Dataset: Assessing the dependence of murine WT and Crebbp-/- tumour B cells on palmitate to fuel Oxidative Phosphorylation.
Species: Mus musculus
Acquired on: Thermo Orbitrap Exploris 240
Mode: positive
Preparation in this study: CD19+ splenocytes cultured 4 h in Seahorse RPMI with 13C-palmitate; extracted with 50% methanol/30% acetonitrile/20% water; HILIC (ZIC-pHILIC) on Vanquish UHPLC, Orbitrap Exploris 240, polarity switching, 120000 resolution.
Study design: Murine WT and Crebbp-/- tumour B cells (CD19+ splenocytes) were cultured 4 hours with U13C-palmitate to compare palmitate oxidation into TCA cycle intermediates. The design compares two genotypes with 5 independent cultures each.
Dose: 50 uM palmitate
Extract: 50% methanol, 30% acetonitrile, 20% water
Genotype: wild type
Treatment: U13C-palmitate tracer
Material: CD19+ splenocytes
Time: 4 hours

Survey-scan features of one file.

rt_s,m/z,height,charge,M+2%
111,110.060,1.4e5,-,-
111,256.059,1.4e5,-,-
111,219.142,8.5e4,-,-
111,119.070,4.4e4,-,-
112,196.112,6.8e4,-,-
112,788.544,5.8e4,-,-
112,128.954,5.6e4,-,-
112,112.076,4.6e4,-,-
113,261.088,9.2e4,-,-
113,372.319,8.0e4,-,-
113,274.274,7.6e4,-,-
113,261.121,6.0e4,-,-
113,226.994,5.0e4,-,-
113,214.107,4.5e4,-,-
114,419.316,8.3e4,-,-
115,212.089,4.0e5,-,-
115,518.322,2.2e5,1,-
115,812.544,6.9e4,-,-
115,417.218,5.9e4,-,-
115,460.269,5.7e4,-,-
115,148.112,4.9e4,-,-
115,203.085,4.8e4,-,-
115,371.316,2.8e5,-,-
115,271.227,6.4e4,-,-
115,232.118,5.4e4,-,-
115,184.097,5.1e4,-,-
115,240.123,4.7e4,-,-
115,237.196,4.6e4,-,-
115,251.139,4.5e4,-,-
115,814.630,4.3e4,-,-
116,181.026,3.5e5,-,-
116,388.342,1.1e5,-,-
117,134.081,9.7e4,-,-
117,450.194,8.6e4,-,-
118,96.045,2.0e5,-,-
118,198.052,1.5e5,-,-
119,95.061,6.6e5,-,-
119,396.216,1.0e5,-,-
120,298.097,2.7e5,-,-
120,326.378,1.2e5,1,-
